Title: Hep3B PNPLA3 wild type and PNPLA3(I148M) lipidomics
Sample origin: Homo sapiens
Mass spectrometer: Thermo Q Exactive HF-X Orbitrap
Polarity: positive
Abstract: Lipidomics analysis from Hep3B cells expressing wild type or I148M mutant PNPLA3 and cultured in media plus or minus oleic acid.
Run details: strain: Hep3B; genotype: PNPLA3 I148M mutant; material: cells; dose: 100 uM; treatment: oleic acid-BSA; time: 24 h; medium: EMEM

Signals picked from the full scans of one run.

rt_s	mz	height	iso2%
708	759.7009	3.8e6	-
708	760.7156	1.6e6	-
708	1591.1650	8.5e5	-
708	1529.2062	7.8e5	-
708	1533.1534	7.7e5	-
709	1537.1934	3.9e6	37
709	826.5586	1.5e6	-
709	843.5814	1.4e6	-
709	740.6391	1.3e6	-
709	1486.1635	1.3e6	-
709	764.6005	9.7e5	-
709	684.6110	7.4e5	-
710	791.5754	3.2e6	-
710	1530.1483	1.9e6	-
710	752.5754	1.5e6	-
710	1504.1323	1.2e6	-
710	1561.1873	1.2e6	-
710	837.6111	7.8e5	-
711	753.6754	7.8e6	-
711	1499.1745	5.2e6	46
711	757.6252	3.1e6	-
711	753.7158	2.6e6	-
711	784.6693	1.8e6	-
711	797.6505	1.7e6	-
711	753.2198	9.1e5	-
711	659.5116	6.6e5	-
712	751.5997	2.0e6	-
712	691.5108	9.7e5	-
712	1567.1476	9.1e5	-
712	666.6016	8.4e5	-
712	682.5398	8.0e5	-
712	678.5054	7.7e5	-
712	538.5186	7.4e5	-
712	1052.7092	3.3e6	26
712	1495.1432	2.0e6	-
712	1492.1281	1.4e6	-
712	702.5361	1.3e6	-
712	520.5085	7.6e5	-
713	750.5805	1.2e6	-
713	743.6046	1.1e6	-
714	818.6052	3.1e6	-
714	860.6165	2.7e6	-
714	844.5841	9.8e5	-
714	788.5955	9.6e5	-
715	570.5468	2.0e6	-
715	710.5598	1.5e6	-
715	1518.1430	1.2e6	-
715	600.4677	1.1e6	-
715	831.5694	9.5e5	-
715	1457.1271	9.3e5	-
715	856.5826	7.6e5	-
715	1574.1203	6.5e5	-
716	1563.2050	8.1e5	-
716	632.5249	8.0e5	-
717	1556.1631	1.0e6	-
717	868.5867	8.9e5	-
717	1525.1925	8.5e5	-
717	591.5335	7.5e5	-
717	302.7887	6.8e5	-
718	1519.1465	2.0e6	-
718	367.3204	1.7e6	-
718	1488.0992	1.2e6	-
718	765.5243	1.2e6	-
718	807.6371	1.1e6	-
718	744.6078	6.5e5	-
719	601.5182	3.2e6	-
719	339.2891	3.0e6	-
719	820.6097	2.4e6	-
719	819.6089	1.8e6	-
719	1516.1227	1.3e6	-
719	684.2026	1.2e6	-
719	341.3047	1.2e6	-
719	1511.0816	8.0e5	-
719	1525.0967	6.5e5	-
719	1566.1357	6.4e5	-
719	1512.0948	1.5e6	-
719	563.5031	1.3e6	-
719	803.5787	1.1e6	-
719	1508.0668	1.0e6	-
719	1550.1136	1.0e6	-
719	368.3234	7.7e5	-
719	703.5407	6.3e5	-
720	625.5185	4.6e6	-
720	911.5615	2.0e6	-
720	1514.1113	2.0e6	-
720	1558.0830	1.2e6	-
720	1532.0666	1.1e6	-
720	685.2034	9.9e5	-
720	1655.1111	9.1e5	-
720	932.6205	8.2e5	-
720	1545.1609	8.2e5	-
721	889.5792	7.5e6	21
721	818.5676	4.0e6	-
721	1538.1081	1.3e6	-
721	1657.1218	1.2e6	-
721	653.5498	1.1e6	-
721	810.5106	9.4e5	-
721	848.5539	8.3e5	-
721	686.2009	7.5e5	-
721	816.6226	6.8e5	-
721	652.5374	6.0e5	-
722	832.5826	6.1e6	-
722	1534.0808	2.2e6	-
722	1521.1565	1.7e6	-
722	930.6054	1.4e6	-
722	1510.0825	1.0e6	-
722	1576.1325	9.2e5	-
722	1564.1231	8.0e5	-
722	766.3454	7.3e5	-
722	674.5098	6.0e5	-
723	767.5771	4.0e6	-
723	1553.1334	1.3e6	-
723	688.5200	7.5e5	-
723	1524.0934	7.2e5	-
724	627.5340	6.0e6	-
724	790.5358	4.0e6	-
724	1540.1270	2.0e6	-
724	1515.1181	1.3e6	-
724	651.5341	1.3e6	-
724	1578.1442	1.1e6	-
724	804.5892	9.0e5	-
724	1559.0846	7.4e5	-
725	589.5184	2.4e6	-
725	1536.0959	2.1e6	-
725	772.5020	1.3e6	-
725	1565.1313	7.9e5	-
725	1498.0831	1.2e6	74
725	810.5308	1.1e6	-
726	692.5584	4.8e6	14
726	672.5247	1.0e6	-
726	644.4938	9.9e5	-
726	752.5199	9.8e5	-
726	1528.1205	6.1e5	-
726	778.8995	6.1e5	-
726	1502.1099	5.9e5	-
727	822.6001	5.9e6	18
727	713.6552	3.0e6	22
727	1313.1076	1.1e6	-
727	1332.0796	1.1e6	-
727	1370.0940	6.4e5	-
727	695.6451	6.2e5	-
728	570.4571	2.2e6	-
728	658.5095	1.4e6	-
728	1522.0824	9.5e5	-
728	850.5590	9.0e5	-
728	655.5655	7.0e5	-
729	716.5579	5.9e6	-
729	264.2683	5.1e6	-
729	502.4979	4.0e6	-
729	613.5188	2.9e6	-
729	1076.0314	2.5e6	37
729	526.4311	1.6e6	-
729	282.2789	1.4e6	-
729	1306.0640	9.2e5	-
729	1113.9874	7.2e5	-
729	1292.0482	6.5e5	-
729	1344.0801	6.1e5	-
730	576.4750	3.5e6	13
730	702.6511	1.2e6	-
730	1635.5259	8.5e5	67
730	1333.0829	7.5e5	-
730	1082.0403	6.6e5	-
730	1501.0977	5.5e5	-
731	582.5565	4.3e6	-
731	584.4728	1.1e6	-
731	615.4870	9.6e5	-
731	890.6561	7.9e5	-
731	719.6481	6.5e5	-
732	1124.9764	1.2e6	-
732	699.6032	1.1e6	-
732	864.5748	1.0e6	-
732	582.5092	7.8e5	-
732	848.6180	6.9e5	-
733	840.5722	2.6e6	16
733	667.6131	2.0e6	-
733	720.6101	7.1e5	-
733	592.5378	6.8e5	-
733	526.5193	6.0e5	-
734	776.5450	6.6e6	12
734	918.6065	2.9e6	24
734	682.6534	2.4e6	-
734	658.5404	1.6e6	-
734	663.4953	1.2e6	-
734	887.6358	1.1e6	-
734	802.5608	9.7e5	-
734	693.6865	6.9e5	-
734	767.6256	5.9e5	-
734	679.4698	5.9e5	-
735	838.5586	6.4e6	-
735	641.5498	2.3e6	-
735	587.4643	1.2e6	-
735	666.6583	1.1e6	-
735	311.2578	5.9e5	-
736	836.5436	3.4e6	-
736	719.6077	1.5e6	-
736	591.5343	1.3e6	-
736	901.5788	9.1e5	-
737	718.6458	9.5e5	-
737	703.6552	5.5e5	-
738	886.6319	1.6e6	-
